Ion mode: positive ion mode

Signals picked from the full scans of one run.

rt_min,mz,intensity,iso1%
14.80,736.499,2.7e1,-
14.80,614.476,2.3e1,-
14.82,242.957,3.4e1,-
14.82,237.219,2.5e1,-
14.82,618.426,2.3e1,-
14.82,315.190,2.3e1,-
14.83,617.414,5.5e1,50
14.83,601.430,2.3e1,-
14.84,255.229,2.7e1,-
14.85,599.413,6.6e1,-
14.85,381.236,4.1e1,-
14.85,271.277,2.8e1,-
14.86,605.108,4.5e1,-
14.86,432.252,4.2e1,-
14.86,383.254,3.3e1,-
14.87,607.108,2.6e1,-
14.87,140.995,3.7e1,-
14.87,102.083,3.6e1,-
14.87,139.990,3.5e1,-
14.87,632.406,3.2e1,-
14.87,284.284,3.0e1,-
14.87,780.542,2.6e1,-
14.88,243.883,1.0e2,-
14.88,245.881,6.1e1,-
14.88,634.412,3.2e1,-
14.89,338.274,9.0e1,-
14.89,631.391,3.4e1,-
14.89,738.505,3.1e1,-
14.89,578.259,2.3e1,-
14.89,585.214,2.3e1,-
14.90,487.222,6.5e1,-
14.90,599.405,5.9e1,-
14.90,184.984,5.5e1,-
14.90,732.556,5.0e1,-
14.90,186.980,3.1e1,-
14.91,778.541,4.3e1,-
14.91,507.183,4.1e1,-
14.91,112.518,2.4e1,-
14.93,245.878,3.9e1,-
14.93,450.267,3.8e1,-
